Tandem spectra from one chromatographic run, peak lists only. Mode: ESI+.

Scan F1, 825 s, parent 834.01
123.0803/7876|139.1115/1013|147.1163/2241|149.1320/2139|155.1061/1211|165.1272/1036|181.1220/1938|183.1375/9111|223.1687/10000|263.1991/4939|267.2311/2993|373.2730/1086|638.3071/1171|810.5117/1696

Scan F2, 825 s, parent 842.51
121.1009/1727|123.0802/2180|147.1161/939|183.1375/6898|223.1687/10000|224.1724/1985|263.1999/3952|267.2317/2627|373.2729/1105|610.3052/1921|654.3106/993|821.9984/2842|822.5034/2213|822.9977/1784

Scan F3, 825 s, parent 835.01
121.1008/1247|123.0803/6328|147.1162/1282|155.1066/2031|183.1375/8521|223.1688/10000|224.1727/1190|245.1897/1106|263.1999/4934|267.2304/2112|638.3069/1282|813.9965/3733|814.4965/3477|815.0028/2947

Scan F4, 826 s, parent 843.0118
155.1063/1182|183.1370/7314|223.1685/10000|224.1720/1130|263.1999/2761|267.2321/2079|610.3139/1279|654.3099/999|813.9904/1274|821.9926/3159|822.4969/2542|823.0068/8691|823.5079/7285|824.0064/3245

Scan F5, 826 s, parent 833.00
123.0803/8408|135.1166/1943|147.1165/2393|149.1322/2070|155.1064/2136|163.1117/1162|183.1377/10000|191.1423/1111|223.1686/9053|224.1720/1215|263.1996/5474|267.2307/3042|812.9919/1726|831.4457/2452

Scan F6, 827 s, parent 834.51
121.1011/1591|123.0804/7314|135.1163/1375|147.1163/2976|155.1061/2742|183.1377/9854|191.1427/1416|223.1691/10000|263.2001/5376|267.2309/3235|812.9885/1450|813.4997/2446|813.9979/5078|834.5146/1240

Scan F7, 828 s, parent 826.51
123.0801/1522|183.1377/10000|223.1682/8740|224.1721/1274|230.0947/1229|263.1994/4331|267.2308/2747|321.1319/1406|806.0021/3008|806.4940/1437|807.0073/7803|824.4963/1187|825.0096/1432|826.5069/2671

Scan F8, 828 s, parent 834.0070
121.1009/1636|123.0805/4304|147.1164/2076|155.1060/1680|163.1113/1771|183.1376/8867|223.1686/8843|263.2001/4690|267.2312/2942|594.3192/1946|812.9902/9570|813.4930/10000|813.9961/4568|814.4962/1887

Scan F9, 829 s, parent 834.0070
123.0800/2766|147.1162/1245|155.1063/2825|183.1377/8652|223.1685/9326|263.1999/4319|267.2312/3228|594.3235/1550|803.9786/1179|812.9927/9302|813.4917/10000|813.9958/8896|814.4998/5205|815.0068/3850

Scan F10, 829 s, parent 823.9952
123.0805/4070|147.1163/2781|183.1377/8564|223.1687/10000|263.2000/6226|267.2314/4753|321.1316/5532|496.2071/2903|612.3304/2925|790.4708/2603|814.9958/3811|815.4959/4956|815.9963/3386|823.9932/6284

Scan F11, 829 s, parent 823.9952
123.0804/3755|147.1164/2671|183.1377/9229|223.1686/10000|263.2001/6509|267.2315/3928|321.1319/7085|612.3281/2605|798.9723/3333|805.9821/2708|814.9870/3740|815.4922/3794|815.9949/3225|823.9951/7627

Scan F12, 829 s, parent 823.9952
123.0805/3311|147.1162/2380|149.1320/2467|183.1376/10000|191.1425/2365|223.1687/9824|263.2001/5454|267.2311/5068|321.1330/4319|536.2421/2732|612.3279/2571|815.4924/2742|815.9996/2825|823.9899/3835

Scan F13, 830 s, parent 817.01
123.0803/3071|155.1061/2480|183.1375/10000|223.1687/6440|263.2003/6021|267.2316/3999|783.9810/2803|784.4958/2761|792.9912/3184|793.4946/3499|796.4893/2240|809.0062/4397|809.5079/5117|810.0073/3484

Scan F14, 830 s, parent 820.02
123.0803/2773|129.0908/1897|135.1166/1868|147.1165/2205|149.1323/2094|183.1376/10000|191.1428/2737|223.1689/5405|263.2000/5083|267.2312/4495|778.4731/1847|809.5095/3091|818.0092/3481|818.5192/5747

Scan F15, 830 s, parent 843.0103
123.0803/1385|161.1319/746|183.1375/7114|223.1687/7051|263.1993/3025|267.2297/1290|654.3124/798|753.6371/795|821.9930/4946|822.4971/3577|823.0016/10000|823.5091/9092|824.0116/898|841.4996/3867

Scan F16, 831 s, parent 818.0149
123.0805/3096|135.1164/2299|147.1165/2744|149.1323/2585|155.1063/2269|183.1375/10000|191.1425/2494|223.1687/6597|263.2000/6289|267.2306/4707|496.2000/2198|612.3316/2773|809.5106/2830|818.0144/4746

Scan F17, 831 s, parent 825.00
123.0804/3691|149.1322/2952|183.1376/10000|223.1687/8589|263.2000/6143|267.2308/5483|321.1319/4597|536.2418/2759|612.3328/2754|814.9910/3149|815.4932/4448|815.9912/3269|816.4916/3533|824.9998/6396

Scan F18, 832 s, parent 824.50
123.0802/2754|147.1163/2238|183.1376/10000|223.1685/8486|263.2000/5342|267.2306/4749|321.1324/2542|803.0104/3740|803.5080/2676|806.9860/2224|815.4951/4023|816.4965/2272|816.9976/2573|824.4930/7007

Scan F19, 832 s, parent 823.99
123.0805/3760|183.1375/10000|223.1688/8252|263.2003/5913|267.2314/5410|612.3301/2778|796.4829/2971|800.9927/2629|803.5060/3364|814.9882/3042|815.4916/4192|815.9926/3103|816.4963/3472|823.9950/6392

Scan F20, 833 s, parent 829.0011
183.1381/698|294.2786/551|781.9935/543|782.4921/774|798.0015/1208|798.5065/1437|799.0052/825|807.0086/8931|807.5104/10000|808.0111/6680|808.5123/2925|809.0091/1168|819.9991/594|829.0041/4124

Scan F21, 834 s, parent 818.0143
121.1009/1775|123.0802/2664|129.0905/1724|147.1163/2137|165.1268/1670|183.1376/10000|191.1424/2264|223.1687/6426|263.2005/4375|267.2317/3879|612.3286/1855|809.0082/1781|809.5089/2096|818.0169/4927

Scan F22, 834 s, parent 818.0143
123.0802/2822|149.1322/2590|155.1063/2654|183.1376/10000|223.1688/6758|263.2003/4141|267.2317/4102|496.2090/2029|536.2422/2203|796.4885/2164|798.0018/2169|798.5005/3403|810.0124/2122|818.0132/4534

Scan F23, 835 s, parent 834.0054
123.0801/1606|155.1063/1586|183.1376/7256|223.1686/10000|224.1719/1674|263.1997/3989|267.2311/2588|450.2058/1794|594.3198/2087|638.3060/2014|812.9919/3875|813.4895/4258|813.9951/3601|814.5004/2502

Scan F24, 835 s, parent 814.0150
123.0801/1953|155.1066/1050|183.1375/7930|223.1689/10000|224.1724/1912|263.2005/3901|267.2306/2417|445.7623/2263|446.2653/957|612.3351/3704|656.3183/940|792.9976/3887|793.4969/4216|793.9977/2554

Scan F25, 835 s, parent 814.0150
123.0802/2085|155.1061/1122|183.1375/6855|223.1687/10000|263.1997/3157|267.2306/2666|294.2785/1038|424.2256/1009|445.7626/948|612.3298/3118|656.3235/1871|792.9939/3589|793.4926/3743|793.9952/3892

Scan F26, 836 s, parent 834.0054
123.0804/2288|155.1063/1853|183.1376/8574|205.1582/1362|223.1687/10000|224.1725/1729|263.1996/3569|267.2308/2283|513.2805/1652|594.3109/1689|638.3092/2252|812.9895/4319|813.4966/3464|813.9922/3196

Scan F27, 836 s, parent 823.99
123.0803/2866|149.1322/2272|183.1375/8896|223.1688/10000|230.0952/2411|263.1995/5254|267.2322/4172|803.0057/6099|803.5046/5776|804.0114/3999|814.9924/2964|815.4865/4116|815.9922/3604|823.9957/5391

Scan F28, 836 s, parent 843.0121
123.0802/1920|155.1061/1870|183.1375/7168|223.1689/8467|224.1726/2054|263.2001/4080|267.2313/1881|444.7534/1879|610.3105/1674|654.3013/2654|822.0000/3364|822.4936/2404|823.0045/10000|823.5073/5854

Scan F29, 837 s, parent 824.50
123.0803/3225|155.1062/2793|183.1377/10000|223.1686/9717|230.0957/3318|263.1997/4426|267.2310/3767|803.0013/3271|803.5071/5200|804.0031/2920|814.9881/3743|815.4900/3186|816.0013/3372|824.4915/5430

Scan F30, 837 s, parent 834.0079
123.0800/2389|183.1375/7935|223.1686/10000|263.2000/4526|267.2314/3496|513.2824/5698|514.2844/2334|562.2554/3875|594.3118/1840|812.9910/4075|813.4964/4534|813.9941/5791|814.5014/4529|815.0037/5605

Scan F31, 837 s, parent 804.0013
123.0804/2674|147.0796/1083|155.1068/1727|183.1378/8332|191.1427/1794|205.1577/1308|223.1685/10000|230.0958/2041|263.2002/6269|267.2320/2676|282.2779/1464|418.8271/1537|503.2596/1889|548.2830/1994

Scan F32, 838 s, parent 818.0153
123.0801/2715|147.1164/2018|155.1064/2452|161.1324/1281|183.1378/10000|186.1051/1238|223.1686/9307|230.0950/2086|263.2001/5508|267.2318/3022|793.9986/2124|797.9915/1203|809.5107/1886|818.0052/2751

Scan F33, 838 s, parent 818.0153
123.0802/2952|147.1164/1655|183.1377/10000|223.1683/8735|230.0955/1633|263.2000/5132|267.2308/2817|798.4993/1549|801.5026/1541|803.3928/7612|809.5067/1572|810.0107/1635|810.5157/4102|811.0278/1484

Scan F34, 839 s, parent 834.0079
183.1376/9170|223.1686/9512|263.1999/3457|267.2303/2472|513.2808/10000|514.2844/2964|562.2558/7544|563.2603/2439|812.9926/2352|813.5012/2466|813.9969/4614|814.5031/3560|815.0057/5200|815.5067/3235

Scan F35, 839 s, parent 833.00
123.0804/1827|147.1165/1526|183.1376/7686|223.1687/10000|224.1726/1517|263.1999/3577|267.2315/2532|411.7385/2052|427.7530/1512|436.7575/2495|450.2041/1761|594.3237/2581|638.3080/3152|690.3767/1536

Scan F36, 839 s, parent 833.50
123.0805/2341|155.1060/1714|183.1376/8208|223.1687/10000|263.1998/3896|267.2307/2751|411.7380/1882|427.7528/1866|436.7573/2272|450.2055/1801|513.2798/4827|562.2556/3301|594.3204/2438|638.3065/2903

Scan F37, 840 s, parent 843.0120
123.0800/694|155.1063/387|183.1371/2112|223.1682/3171|263.2001/1179|267.2322/365|282.2776/371|654.3009/391|814.0008/363|822.0003/1705|822.5004/1855|823.0031/10000|823.5047/2401|841.4838/5273

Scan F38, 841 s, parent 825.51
123.0803/2815|135.1166/875|147.1164/1588|155.1060/1843|161.1321/918|175.1480/958|183.1378/8013|184.1418/864|223.1689/10000|230.0949/2693|263.1998/4470|267.2313/3000|804.9952/3645|805.4950/1857

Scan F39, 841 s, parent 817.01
123.0803/2871|135.1166/2064|149.1323/1970|155.1065/3691|183.1376/10000|191.1426/2347|223.1686/9321|230.0953/2603|251.1269/2859|263.1997/6592|267.2313/4197|794.4967/2966|808.4963/2261|810.0135/2349

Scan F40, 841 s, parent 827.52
123.0803/1693|183.1376/6724|223.1689/6333|224.1721/1737|230.0956/1484|263.2005/2544|267.2317/2434|804.9940/2228|805.4979/3384|805.9982/2410|806.4891/1500|807.0062/10000|807.5093/5767|808.0073/1462

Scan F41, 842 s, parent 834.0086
123.0803/1648|183.1376/6523|223.1687/7563|263.1996/3176|267.2309/2006|450.2019/2047|513.2808/10000|514.2852/2233|562.2546/6304|563.2578/1655|594.3248/1807|638.3088/1998|812.9988/1667|814.5026/1757

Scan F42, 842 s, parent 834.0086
183.1376/4473|223.1687/5259|263.1998/2076|267.2312/1537|513.2807/10000|514.2847/2910|562.2554/6030|563.2577/2041|638.3126/1379|812.9940/1367|814.0021/1791|814.4987/2168|815.0025/2257|815.5071/2096

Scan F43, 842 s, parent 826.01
123.0805/2402|147.1163/1636|155.1060/1479|183.1375/6685|186.1056/1591|191.1425/1577|223.1688/10000|224.1727/1617|230.0955/3955|263.1998/5410|267.2322/2715|804.9952/3586|805.4992/2705|805.9905/3347

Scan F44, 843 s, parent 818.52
123.0804/2791|147.1163/2368|155.1062/2551|183.1376/10000|191.1426/2373|223.1689/8213|230.0949/2922|263.1999/5542|267.2316/5054|751.4538/2324|776.4918/2625|783.4849/2751|801.4944/2329|818.5206/4058

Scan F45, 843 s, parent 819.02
123.0802/2656|147.1164/2457|155.1062/2695|161.1321/2137|183.1375/10000|223.1687/9448|230.0945/2871|263.1999/5083|267.2313/3442|329.1520/1991|783.4800/2356|784.4828/2333|801.4907/2073|819.0124/2800

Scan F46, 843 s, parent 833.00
123.0802/2338|155.1063/1993|183.1377/8022|223.1688/10000|263.2004/4512|267.2312/2463|436.7563/2096|513.2798/2949|562.2550/1881|638.3093/3022|810.0078/2712|810.5180/4111|812.9892/1825|831.4446/3000

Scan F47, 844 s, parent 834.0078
123.0802/2769|147.1164/2028|149.1317/1617|155.1065/1595|183.1376/7349|223.1686/10000|224.1722/1801|263.1995/5059|267.2312/2908|513.2808/9653|562.2556/7393|812.9915/5581|813.4921/5493|813.9953/4480

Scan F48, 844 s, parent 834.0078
123.0802/1831|155.1063/991|183.1376/6523|223.1689/6621|263.2000/4050|513.2803/10000|514.2831/3289|562.2561/6826|563.2604/2330|812.9937/6318|813.4905/5137|813.9974/5874|814.5029/3577|815.0005/4617

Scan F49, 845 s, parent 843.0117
123.0802/756|147.1167/262|183.1378/2303|223.1689/2908|224.1726/660|263.2007/987|267.2310/412|552.2359/242|610.3146/241|654.3038/292|821.9960/2551|822.5002/2739|823.0046/3037|841.4852/10000

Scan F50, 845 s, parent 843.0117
123.0800/1022|183.1375/5673|223.1688/7988|224.1719/854|263.1993/2300|267.2321/1145|444.7574/839|610.3206/1872|820.4509/693|821.9944/5718|822.4962/7102|823.0012/7360|823.5068/4495|841.4796/10000

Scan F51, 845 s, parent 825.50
123.0804/3647|135.1165/2341|149.1322/2695|183.1377/10000|191.1427/2981|223.1684/7856|263.1999/6387|267.2313/4695|321.1326/3398|612.3323/2343|796.4913/2234|815.4937/3438|823.9930/5459|825.4980/3071

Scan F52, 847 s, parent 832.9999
123.0801/839|155.1062/620|183.1377/2268|223.1687/2524|263.1989/1107|267.2310/687|427.7506/326|783.4500/318|803.9838/268|810.0044/843|810.5112/707|812.9904/10000|813.4949/3044|831.4568/1052

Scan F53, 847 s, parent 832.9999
123.0801/674|183.1376/2462|223.1685/2869|263.1997/1299|267.2310/719|671.3662/320|787.9695/714|803.9830/735|804.4893/334|810.5070/402|812.9923/9556|813.4919/10000|813.9942/2380|826.4853/768

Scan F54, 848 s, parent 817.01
123.0801/1482|183.1374/5332|191.1430/870|223.1689/4954|230.0951/1703|263.1997/2571|267.2316/1631|792.9927/1835|793.4909/3767|793.9987/10000|794.5018/8008|794.9995/4617|795.5030/2532|816.9988/2461

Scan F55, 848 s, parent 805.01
123.0803/2822|139.1116/1392|147.1167/1715|149.1323/2115|155.1062/3462|183.1377/10000|191.1424/1724|223.1687/9976|224.1723/1378|263.1999/5391|267.2316/3469|389.7427/1377|594.3228/2971|646.3870/1876

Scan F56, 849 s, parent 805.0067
123.0805/2476|135.1165/1442|147.1163/1992|149.1321/1610|155.1064/2917|161.1322/1809|183.1375/9326|191.1428/1935|223.1687/10000|224.1722/1960|263.1998/3574|267.2313/3333|406.2141/1796|594.3190/2566

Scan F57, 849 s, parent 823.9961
123.0803/1932|147.1162/1313|149.1321/1732|155.1061/1749|161.1318/1355|165.1270/1296|183.1377/8877|223.1686/10000|224.1721/1453|263.2006/3306|267.2309/2781|612.3290/1643|805.9949/3018|806.4955/1671

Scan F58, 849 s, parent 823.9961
123.0802/1637|147.1164/1440|155.1062/1643|161.1320/1282|183.1375/8179|223.1685/10000|224.1724/2059|263.1997/4082|267.2307/2172|436.7572/1431|612.3264/1589|805.9989/1368|806.5026/2161|807.0022/1890

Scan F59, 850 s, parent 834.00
121.1009/764|123.0802/2115|183.1378/5308|223.1684/6196|263.1998/2023|267.2318/1143|644.2335/735|796.4977/670|804.9872/767|812.9876/8271|813.4918/9590|813.9973/10000|814.5017/3979|832.4523/944

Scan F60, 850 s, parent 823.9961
123.0804/2935|145.1009/1523|147.1164/2323|149.1320/1649|155.1061/1536|183.1375/10000|191.1424/1573|223.1685/9355|263.1996/4133|267.2296/2920|612.3285/1536|800.4973/1757|822.4877/1719|823.9855/3064

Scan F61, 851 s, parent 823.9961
121.1008/1350|123.0804/2379|135.1165/1361|147.1164/1796|149.1320/1417|155.1061/1520|161.1319/1349|183.1375/9390|191.1425/1434|223.1686/10000|263.1997/4805|267.2318/2561|612.3259/1753|823.9928/1561

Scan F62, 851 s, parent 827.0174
123.0805/2095|147.1164/1719|149.1320/1407|155.1062/1356|183.1376/7363|223.1688/10000|224.1724/1460|263.1996/3323|267.2316/2817|612.3259/1793|805.9979/1652|806.5026/1946|807.0063/1786|807.5105/1781

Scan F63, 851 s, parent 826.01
123.0803/1855|135.1163/1285|147.1165/1626|155.1058/1774|183.1375/7930|191.1426/1542|223.1688/10000|224.1714/1401|263.2002/3657|267.2311/2228|373.2726/1290|612.3301/2340|656.3182/1203|824.4850/1365

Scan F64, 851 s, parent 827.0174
123.0803/1659|155.1060/1437|183.1375/7764|191.1428/1276|223.1688/10000|224.1724/2034|263.2007/3469|267.2315/2145|612.3248/1514|656.3210/1282|806.0021/1925|806.5012/1779|807.0063/1592|807.5031/1266

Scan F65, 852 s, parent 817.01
123.0801/1376|183.1372/7729|223.1689/6724|230.0953/3796|263.2000/4280|267.2306/2360|792.9948/2590|793.4921/3960|793.9991/10000|794.4971/7114|795.0011/3718|808.4957/2257|815.4871/1300|816.9979/2478

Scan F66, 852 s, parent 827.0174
123.0802/1844|147.1164/1312|149.1322/1265|155.1062/1637|161.1320/1300|183.1376/7344|223.1686/10000|263.1997/4321|267.2311/3005|640.3617/2235|692.4255/1370|805.9973/1886|806.5002/1786|807.0035/1859

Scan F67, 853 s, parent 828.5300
123.0803/2595|155.1061/1965|183.1373/7744|223.1687/10000|224.1723/1948|263.1996/4197|267.2323/3186|450.7724/2008|452.2571/1630|640.3630/3577|641.3613/1750|805.9973/3113|806.5051/3125|807.0038/1842

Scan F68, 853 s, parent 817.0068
123.0802/2998|135.1166/1436|145.1008/1257|183.1376/10000|223.1688/9062|230.0948/4221|263.2001/3726|267.2314/4050|783.4791/1537|793.4969/1696|793.9974/4641|794.5045/5972|795.0016/3633|807.9916/1497

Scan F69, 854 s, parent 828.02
123.0803/1920|155.1060/2064|183.1374/7114|223.1686/10000|224.1726/1687|263.1995/4043|267.2313/2158|452.2553/1862|459.7781/1611|640.3623/3894|684.3467/1847|805.9962/1912|806.4990/2329|807.0103/1865

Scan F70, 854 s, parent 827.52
123.0804/1934|155.1063/2112|183.1375/7373|223.1687/10000|224.1723/1655|263.1996/3816|267.2312/2340|452.2579/1458|459.7774/1755|640.3631/3523|684.3510/1902|806.0013/2365|806.4988/2173|807.0087/1669

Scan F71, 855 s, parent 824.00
123.0802/3840|147.1166/1348|155.1063/1328|183.1379/10000|191.1431/1364|223.1687/9214|230.0960/2437|263.1996/5259|267.2310/4470|536.2413/1479|796.4860/1429|815.4940/2576|815.9933/1438|823.9955/3357

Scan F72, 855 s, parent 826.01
123.0803/2578|135.1164/1703|147.1162/1918|149.1321/1432|155.1062/1732|183.1376/8657|223.1686/10000|230.0952/2510|263.1996/4148|267.2311/2849|425.1546/3127|640.3651/2373|806.0044/3752|824.4863/2301

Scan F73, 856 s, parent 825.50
123.0802/3018|147.1165/2128|149.1321/1065|155.1060/1693|183.1375/10000|186.1054/1775|191.1422/1737|223.1684/9512|230.0954/2583|263.2006/4272|267.2310/2830|425.1555/3770|823.9949/1010|825.4891/2115

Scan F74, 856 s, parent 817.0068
123.0802/1998|149.1320/1705|155.1062/1583|183.1377/9858|186.1055/1594|223.1685/10000|230.0953/3203|263.1999/6133|267.2318/5215|777.9987/1422|798.5060/3267|809.0087/4194|809.5140/3137|810.0138/1493

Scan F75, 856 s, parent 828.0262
123.0801/2450|155.1062/1478|183.1375/7402|223.1687/10000|263.1999/3938|267.2303/2327|425.1552/5996|426.1552/2015|459.7774/1387|640.3629/2737|807.0153/4558|807.5123/4255|808.0089/2402|808.5146/3025

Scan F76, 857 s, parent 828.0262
147.1166/2058|161.1323/1804|183.1379/9795|184.1410/1887|223.1683/10000|263.1998/4509|267.2317/3987|425.1550/8501|426.1594/4062|805.9956/4253|807.0088/3740|807.5072/8325|808.0089/7134|809.0207/2935

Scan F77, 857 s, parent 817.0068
123.0803/2432|147.1162/1442|155.1059/1418|161.1318/1334|183.1378/8237|223.1687/10000|230.0957/1329|263.2003/4102|267.2316/3423|793.4969/3120|793.9968/3040|794.5014/2471|809.0046/2554|810.5165/2700

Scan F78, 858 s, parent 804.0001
123.0802/1337|155.1063/1318|165.1272/1281|183.1375/6655|191.1428/981|219.1739/914|223.1686/10000|224.1724/1310|263.1994/4812|267.2313/1209|435.7474/2491|436.2501/1187|564.3113/2178|608.2977/1201

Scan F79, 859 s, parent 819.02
123.0802/3169|147.1163/2822|149.1319/1390|155.1064/3633|183.1377/10000|223.1688/9478|224.1720/1292|230.0955/5972|263.1995/4731|267.2314/4336|373.2708/1284|798.4991/1362|810.0106/1194|819.0167/1361

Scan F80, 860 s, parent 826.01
123.0803/3508|147.1164/1666|149.1319/1517|155.1066/2086|183.1376/10000|191.1427/1531|223.1687/9814|245.1894/1423|263.2004/5928|267.2312/2029|373.2739/1575|804.9904/1371|805.9993/3528|826.0032/1718

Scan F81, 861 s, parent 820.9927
123.0801/2413|147.1165/2847|155.1063/3247|183.1381/7261|191.1424/2776|223.1687/7134|230.0953/10000|263.1998/5415|267.2305/4949|296.2938/2461|507.2557/1479|644.2983/1323|688.2896/3516|800.5049/2832

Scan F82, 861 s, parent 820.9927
123.0803/3140|147.1165/1377|155.1062/2267|183.1380/6709|191.1426/1196|223.1688/4790|230.0956/10000|263.2006/6030|267.2301/4624|296.2948/1236|507.2554/1111|688.2943/1287|799.9954/1294|800.4979/1274

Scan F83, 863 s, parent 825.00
121.1011/1982|123.0802/2411|147.1163/2130|155.1062/1179|183.1375/9692|223.1686/10000|224.1726/1205|263.2002/5400|267.2300/3474|594.3184/2400|638.3124/2281|646.3873/1698|804.9879/2302|823.4915/2388

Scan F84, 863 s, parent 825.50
123.0805/2109|147.1164/1293|161.1318/1863|183.1374/9551|191.1426/1188|223.1690/10000|224.1721/1248|263.2005/4353|267.2303/3374|594.3176/2107|638.3088/2056|804.9980/2561|805.4920/2993|810.5074/1168

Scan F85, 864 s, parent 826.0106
183.1376/2455|191.1421/577|223.1690/2659|263.2000/886|296.2946/464|304.2989/10000|594.3157/801|675.1678/469|745.8621/544|805.9929/992|806.5045/682|807.0045/3579|807.5112/3638|808.0122/2600

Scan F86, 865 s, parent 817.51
123.0804/1404|135.1164/1223|147.1163/1284|149.1322/1437|155.1064/1306|165.1276/1223|183.1375/10000|191.1424/1333|223.1688/8379|230.0956/3823|263.1999/4771|267.2324/4878|304.2991/7300|305.3024/1335

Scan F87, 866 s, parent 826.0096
183.1375/2969|223.1687/3047|263.2004/756|264.2085/453|304.2992/10000|333.8733/481|366.3146/593|513.8356/601|544.9665/589|602.1205/641|664.8847/706|805.9954/1143|807.0128/3789|807.5146/2451

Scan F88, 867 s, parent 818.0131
123.0802/2683|135.1164/1404|147.1164/1405|149.1320/1353|155.1064/2365|161.1324/1332|183.1376/10000|191.1428/2369|223.1688/9243|230.0953/2477|263.2000/4570|267.2312/2375|304.2983/4165|757.4499/1371

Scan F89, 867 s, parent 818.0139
121.1011/1189|123.0803/1683|147.1164/1324|149.1321/1125|155.1060/1702|183.1376/10000|184.1409/1216|223.1687/8335|230.0953/1173|263.1997/4214|267.2311/3872|304.2999/5146|594.3201/1155|757.4484/1577

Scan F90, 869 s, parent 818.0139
123.0802/2394|147.1165/2070|149.1321/1906|155.1060/1996|161.1320/1504|183.1376/8936|191.1427/1738|223.1688/10000|224.1721/1523|263.2000/3694|267.2310/2698|304.2977/2859|406.2122/1532|594.3206/1520

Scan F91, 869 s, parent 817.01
123.0802/2462|135.1165/1743|147.1166/2344|155.1062/2079|183.1377/7949|184.1410/912|191.1426/1731|223.1687/10000|245.1900/1523|263.1996/4600|267.2318/2451|304.2988/3181|594.3172/2737|801.4714/1604

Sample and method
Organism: Theonella swinhoei
MS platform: Q Exactive
Preparation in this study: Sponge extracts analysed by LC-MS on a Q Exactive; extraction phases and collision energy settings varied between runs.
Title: Theonella swinhoei (white chemotype)
